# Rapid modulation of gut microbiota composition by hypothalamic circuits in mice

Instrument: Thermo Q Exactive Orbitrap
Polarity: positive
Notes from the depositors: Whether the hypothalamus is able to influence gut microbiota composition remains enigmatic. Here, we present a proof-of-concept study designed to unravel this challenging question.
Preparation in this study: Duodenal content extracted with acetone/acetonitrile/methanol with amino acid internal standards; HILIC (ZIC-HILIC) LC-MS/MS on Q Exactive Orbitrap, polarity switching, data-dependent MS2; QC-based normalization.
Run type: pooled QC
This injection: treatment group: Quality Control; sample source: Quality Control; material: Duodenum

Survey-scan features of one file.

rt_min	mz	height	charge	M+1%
4.74	229.170	1.4e5	-	-
4.74	267.097	1.3e5	-	-
4.74	131.090	1.2e5	-	-
4.74	308.097	1.2e5	-	-
4.74	331.095	1.2e5	-	-
4.74	432.208	1.2e5	-	-
4.74	513.267	8.7e4	-	-
4.74	577.517	8.4e4	-	-
4.74	276.101	8.0e4	-	-
4.74	129.102	7.6e4	-	-
4.74	302.171	6.7e4	-	-
4.74	343.197	6.2e4	-	-
4.74	372.286	5.0e4	-	-
4.74	714.506	4.9e4	-	-
4.74	566.227	4.1e4	-	-
4.74	691.509	3.8e4	-	-
4.79	310.164	7.0e5	1	19
4.79	259.201	3.2e5	1	13
4.79	84.044	1.5e5	-	-
4.79	147.076	1.2e5	-	-
4.79	211.069	6.4e4	-	-
4.79	676.365	5.2e4	-	-
4.79	474.255	4.6e4	-	-
4.79	199.144	4.4e4	-	-
4.79	189.102	4.3e4	-	-
4.79	203.139	4.2e4	-	-
4.79	186.076	3.8e4	-	-
4.85	130.050	1.6e6	1	6
4.85	172.060	4.6e5	-	-
4.85	340.125	2.5e5	-	-
4.85	171.076	2.0e5	-	-
4.85	334.160	1.2e5	-	-
4.85	273.123	7.8e4	-	-
4.85	136.112	7.1e4	-	-
4.85	661.318	5.0e4	-	-
4.90	247.128	6.1e5	-	-
4.90	220.100	5.0e5	1	13
4.90	229.118	4.9e5	-	-
4.90	168.065	4.8e5	-	-
4.90	390.321	3.8e5	1	22
4.90	120.081	3.4e5	-	-
4.90	371.228	1.2e5	-	-
4.90	291.101	1.2e5	-	-
4.90	81.042	1.0e5	-	-
4.90	174.185	9.5e4	-	-
4.90	232.118	8.6e4	-	-
4.90	176.164	8.3e4	-	-
4.90	520.272	8.1e4	-	-
4.90	100.112	7.7e4	-	-
4.90	543.313	7.2e4	-	-
4.90	170.081	6.7e4	-	-
4.90	419.213	6.1e4	-	-
4.90	109.101	5.9e4	-	-
4.90	128.070	5.6e4	-	-
4.90	269.149	5.5e4	-	-
4.90	589.352	5.1e4	-	-
4.90	166.065	4.5e4	-	-
4.90	169.097	4.1e4	-	-
4.90	144.081	4.0e4	-	-
4.90	195.149	4.0e4	-	-
4.96	130.086	1.9e6	-	-
4.96	118.086	1.3e6	-	-
4.96	194.154	1.3e6	1	14
4.96	90.055	1.2e6	-	-
4.96	116.071	1.2e6	-	-
4.96	512.467	5.7e5	-	-
4.96	88.076	3.4e5	-	-
4.96	210.091	2.4e5	-	-
4.96	432.383	2.0e5	1	25
4.96	205.097	1.8e5	1	21
4.96	229.154	1.8e5	-	-
4.96	498.324	1.7e5	1	26
4.96	274.139	1.5e5	-	-
4.96	740.521	1.4e5	1	47
4.96	124.076	1.3e5	-	-
4.96	150.055	1.3e5	-	-
4.96	62.060	1.2e5	-	-
4.96	405.197	1.1e5	-	-
4.96	503.246	1.1e5	-	-
4.96	430.229	1.1e5	-	-
4.96	149.042	1.1e5	-	-
4.96	145.985	1.0e5	-	-
4.96	428.250	8.2e4	-	-
4.96	121.065	7.9e4	-	-
4.96	409.244	7.6e4	-	-
4.96	470.260	7.0e4	-	-
4.96	102.037	6.9e4	-	-
4.96	742.536	6.8e4	-	-
4.96	423.233	6.5e4	-	-
4.96	192.138	6.0e4	-	-
4.96	151.042	5.9e4	-	-
4.96	184.060	5.8e4	-	-
4.96	231.170	5.5e4	-	-
4.96	444.245	5.1e4	-	-
4.96	163.061	5.0e4	-	-
4.96	208.133	4.2e4	-	-
4.96	263.139	4.0e4	-	-
4.96	189.123	3.9e4	-	-
4.96	192.032	3.8e4	-	-
5.01	74.096	1.0e6	-	-
5.01	484.436	7.2e5	-	-
5.01	138.091	5.3e5	1	10
5.01	214.180	5.1e5	1	12
5.01	104.071	5.0e5	-	-
5.01	72.081	3.5e5	-	-
5.01	333.217	2.8e5	-	-
5.01	81.046	2.2e5	-	-
5.01	208.064	1.7e5	-	-
5.01	236.164	1.1e5	-	-
5.01	300.326	1.0e5	-	-
5.01	203.178	9.3e4	-	-
5.01	432.280	9.0e4	-	-
5.01	664.337	8.4e4	-	-
5.01	82.053	8.3e4	-	-
5.01	286.237	7.9e4	-	-
5.01	223.144	7.5e4	-	-
5.01	225.123	6.1e4	-	-
5.01	122.027	5.4e4	-	-
5.01	126.066	5.3e4	-	-
5.01	140.082	4.9e4	-	-
5.01	147.994	4.3e4	-	-
5.01	172.133	4.0e4	-	-
5.01	156.065	3.8e4	-	-
5.01	71.060	3.8e4	-	-
5.07	151.061	1.4e6	-	-
5.07	476.373	7.8e5	-	-
5.07	472.342	6.8e5	-	-
5.07	176.118	4.6e5	-	-
5.07	166.123	4.4e5	-	-
5.07	293.113	4.0e5	-	-
5.07	316.211	3.9e5	-	-
5.07	514.283	3.3e5	1	32
5.07	470.420	3.1e5	-	-
5.07	180.138	2.9e5	-	-
5.07	243.170	2.2e5	-	-
5.07	541.195	2.0e5	-	-
5.07	148.049	1.5e5	-	-
5.07	148.037	1.4e5	-	-
5.07	466.316	1.2e5	-	-
5.07	558.221	1.0e5	-	-
5.07	716.520	5.6e4	-	-
5.07	112.076	4.9e4	-	-
5.07	182.081	4.4e4	-	-
5.07	209.138	3.8e4	-	-
5.12	450.358	1.6e6	1	27
5.12	446.326	1.2e6	1	27
5.12	442.388	1.1e6	-	-
5.12	245.076	9.0e5	-	-
5.12	286.310	6.2e5	1	20
5.12	113.034	6.1e5	-	-
5.12	146.154	5.4e5	-	-
5.12	440.373	3.9e5	-	-
5.12	83.080	2.7e5	-	-
5.12	110.035	2.6e5	-	-
5.12	777.394	2.4e5	1	36
5.12	190.107	1.7e5	-	-
5.12	344.227	1.6e5	-	-
5.12	275.123	7.1e4	-	-
5.12	364.117	6.9e4	-	-
5.12	153.053	6.1e4	-	-
5.12	154.061	6.1e4	-	-
5.12	156.102	5.9e4	-	-
5.12	171.113	4.5e4	-	-
5.12	171.121	4.4e4	-	-
5.12	226.165	4.2e4	-	-
5.12	176.114	3.9e4	-	-
5.18	342.263	1.3e6	1	22
5.18	102.091	9.2e5	-	-
5.18	414.321	7.2e5	-	-
5.18	185.107	6.5e5	-	-
5.18	685.358	5.0e5	1	52
5.18	154.038	4.1e5	-	-
5.18	114.091	4.0e5	-	-
5.18	139.061	3.8e5	-	-
5.18	67.042	3.4e5	-	-
5.18	668.331	3.0e5	1	37
5.18	257.113	2.0e5	-	-
5.18	85.027	1.9e5	-	-
5.18	105.042	1.9e5	-	-
5.18	164.107	1.7e5	-	-
5.18	388.254	1.2e5	-	-
5.18	189.069	1.1e5	-	-
5.18	167.090	6.1e4	-	-
5.18	258.145	5.3e4	-	-
5.23	85.027	9.1e5	-	-
5.23	412.342	8.1e5	-	-
5.23	84.057	7.2e5	-	-
5.23	410.289	7.0e5	-	-
5.23	102.066	6.6e5	-	-
5.23	196.170	4.6e5	-	-
5.23	60.081	3.3e5	-	-
5.23	277.154	1.9e5	-	-
5.23	412.306	1.8e5	-	-
5.23	434.203	1.6e5	-	-
5.23	284.295	1.0e5	-	-
5.23	210.124	9.2e4	-	-
5.23	272.294	6.9e4	-	-
5.23	267.172	5.6e4	-	-
5.23	460.377	5.2e4	-	-
5.23	131.081	4.8e4	-	-
5.23	183.149	4.2e4	-	-
5.23	184.170	3.8e4	-	-
5.28	384.311	3.9e5	-	-
5.28	85.026	2.8e5	-	-
5.28	663.334	2.0e5	-	-
5.28	519.113	1.0e5	-	-
5.28	239.118	9.7e4	-	-
5.28	151.123	9.5e4	-	-
5.28	106.052	6.9e4	-	-
5.34	470.347	1.5e6	-	-
5.34	124.112	1.0e6	1	10
5.34	392.279	9.6e5	1	26
5.34	175.071	1.2e5	-	-
5.34	149.107	8.7e4	-	-
5.34	380.279	7.3e4	-	-
5.39	356.279	1.7e6	-	-
5.39	358.295	1.6e6	-	-
5.39	180.102	1.4e6	1	12
5.39	366.263	1.1e6	1	26
5.39	200.164	8.0e5	-	-
5.39	170.117	4.5e5	-	-
5.39	390.321	3.5e5	-	-
5.39	354.263	1.7e5	-	-
5.39	266.175	1.2e5	-	-
5.39	156.059	1.1e5	-	-
5.39	245.165	1.1e5	-	-
5.39	253.093	8.9e4	-	-
5.39	278.142	7.7e4	-	-
5.39	208.064	6.7e4	-	-
5.39	178.123	5.6e4	-	-
5.39	128.143	5.4e4	-	-
5.39	108.081	4.2e4	-	-
5.45	382.258	8.7e5	-	-
5.45	438.321	7.8e5	1	29
5.45	240.195	2.8e5	-	-
5.45	224.128	2.5e5	-	-
5.45	357.213	1.2e5	-	-
5.45	163.123	9.6e4	-	-
5.45	358.270	8.8e4	-	-
5.45	343.197	5.8e4	-	-
5.45	202.180	5.7e4	-	-
5.45	193.133	5.3e4	-	-
5.45	328.139	5.1e4	-	-
5.45	162.149	4.9e4	-	-
5.45	195.149	4.8e4	-	-
5.50	144.982	1.9e6	-	-
5.50	100.076	1.1e6	-	-
5.50	414.284	1.1e6	-	-
5.50	340.248	7.4e5	1	20
5.50	416.300	4.8e5	-	-
5.50	330.263	4.6e5	-	-
5.50	328.248	3.7e5	-	-
5.50	436.305	1.8e5	-	-
5.50	235.144	1.2e5	-	-
5.50	159.124	8.4e4	-	-
5.50	570.324	8.4e4	-	-
5.50	345.130	7.5e4	-	-
5.50	82.053	6.4e4	-	-
5.50	470.260	5.9e4	-	-
5.50	866.625	5.7e4	-	-
5.50	216.196	4.5e4	-	-
5.55	151.061	1.6e6	-	-
5.55	245.186	1.1e6	1	10
5.55	118.086	1.1e6	-	-
5.55	206.084	7.2e5	-	-
5.55	412.305	7.0e5	1	24
5.55	162.102	6.9e5	-	-
5.55	82.048	6.6e5	-	-
5.55	150.091	6.0e5	-	-
5.55	114.091	5.7e5	-	-
5.55	398.290	3.3e5	1	25
5.55	440.337	3.1e5	1	24
5.55	154.123	2.4e5	-	-
5.55	204.113	2.3e5	-	-
5.55	299.232	2.1e5	-	-
5.55	142.086	1.9e5	-	-
5.55	442.353	1.6e5	-	-
5.55	137.107	1.5e5	-	-
5.55	472.277	1.3e5	-	-
5.55	81.047	1.1e5	-	-
5.55	402.212	1.1e5	-	-
5.55	188.128	6.5e4	-	-
5.55	220.100	6.1e4	-	-
5.55	111.092	5.3e4	-	-
5.55	95.063	5.0e4	-	-
5.55	132.011	4.9e4	-	-
5.55	184.108	4.8e4	-	-
5.55	222.149	4.5e4	-	-
5.55	338.232	4.0e4	-	-
5.55	166.097	3.8e4	-	-
5.61	386.290	1.3e6	1	21
5.61	498.324	9.5e5	1	25
5.61	151.095	3.3e5	-	-
5.61	147.115	2.6e5	-	-
5.61	410.290	2.4e5	1	26
5.61	300.216	2.3e5	-	-
5.61	312.216	2.2e5	-	-
5.61	256.190	1.7e5	-	-
5.61	141.102	1.2e5	-	-
5.61	518.294	1.1e5	-	-
5.61	444.368	1.1e5	-	-
5.61	158.154	8.7e4	-	-
5.61	201.168	7.7e4	-	-
5.61	182.151	6.9e4	-	-
5.61	95.057	5.1e4	-	-
5.61	769.363	5.0e4	-	-
5.66	302.232	2.4e5	-	-
5.66	450.285	2.4e5	-	-
5.66	158.118	2.3e5	-	-
5.66	458.348	2.1e5	1	35
5.66	152.071	7.9e4	-	-
5.66	370.259	7.2e4	-	-
5.66	139.112	7.0e4	-	-
5.66	209.128	6.2e4	-	-
5.66	333.122	6.0e4	-	-
5.66	515.352	6.0e4	-	-
5.66	388.268	5.8e4	-	-
5.72	151.061	1.2e6	-	-
5.72	258.206	1.1e6	-	-
5.72	271.092	1.5e5	-	-
5.72	86.096	1.3e5	-	-
5.72	277.158	1.2e5	-	-
5.72	279.170	5.4e4	-	-
5.72	196.133	4.9e4	-	-
5.72	169.133	4.1e4	-	-
5.72	298.176	3.8e4	-	-
5.77	102.128	1.3e6	-	-
5.77	384.274	4.7e5	1	25
5.77	410.104	2.2e5	-	-
5.77	208.154	1.5e5	-	-
5.77	130.123	8.1e4	-	-
5.77	842.625	7.2e4	-	-
5.77	228.159	7.0e4	-	-
5.77	478.316	6.0e4	-	-
5.77	134.096	3.9e4	-	-
5.83	190.097	5.1e5	-	-
5.83	176.128	4.8e5	-	-
5.83	174.149	4.1e5	-	-
5.83	114.128	3.9e5	-	-
5.83	492.186	3.1e5	-	-
5.83	251.069	8.4e4	-	-
5.83	298.201	6.1e4	-	-
5.83	344.253	3.7e4	-	-
5.88	288.217	1.1e6	1	14
5.88	88.111	5.5e5	-	-
5.88	190.050	2.2e5	-	-
5.88	264.159	1.7e5	-	-
5.88	771.379	6.5e4	-	-
5.94	116.107	1.1e6	-	-
5.94	480.277	1.0e6	1	31
5.94	498.288	8.1e5	1	31
5.94	456.332	6.5e5	1	30
5.94	137.046	6.4e5	-	-
5.94	593.333	4.8e5	1	43
5.94	536.325	3.0e5	-	-
5.94	124.087	1.5e5	-	-
5.94	92.002	9.4e4	-	-
5.94	231.170	9.3e4	-	-
5.94	143.118	5.4e4	-	-
5.94	534.371	5.1e4	-	-
5.94	126.021	4.6e4	-	-
5.94	182.081	3.9e4	-	-
5.99	158.154	1.2e6	-	-
5.99	102.091	8.4e5	-	-
5.99	88.115	3.4e5	-	-
5.99	71.086	2.7e5	-	-
5.99	83.081	2.5e5	-	-
5.99	144.102	1.5e5	-	-
5.99	145.133	1.5e5	-	-
5.99	654.381	1.1e5	1	37
5.99	125.107	9.9e4	-	-
5.99	112.112	7.9e4	-	-
5.99	227.139	6.3e4	-	-
5.99	97.076	6.2e4	-	-
5.99	316.223	4.1e4	-	-
6.05	328.320	1.0e6	1	18
6.05	310.310	5.8e4	-	-
6.10	496.272	6.9e5	-	-
6.10	408.311	2.4e5	1	31
6.16	151.061	1.5e6	-	-
6.16	118.086	1.1e6	-	-
6.16	430.316	8.6e5	1	28
6.16	282.279	8.2e5	1	20
6.16	529.294	7.3e5	-	-
6.16	142.123	7.1e5	1	8
6.16	82.048	6.3e5	-	-
6.16	102.066	5.0e5	-	-
6.16	205.082	2.9e5	-	-
6.16	67.042	2.8e5	-	-
6.16	180.102	2.2e5	-	-
6.16	149.107	1.8e5	-	-
6.16	645.302	1.7e5	-	-
6.16	471.354	1.3e5	-	-
6.16	217.133	8.4e4	-	-
6.16	329.181	8.3e4	-	-
6.16	109.072	5.5e4	-	-
6.16	93.045	5.4e4	-	-
6.16	210.055	4.8e4	-	-
6.16	373.208	4.4e4	-	-
6.16	147.076	4.1e4	-	-
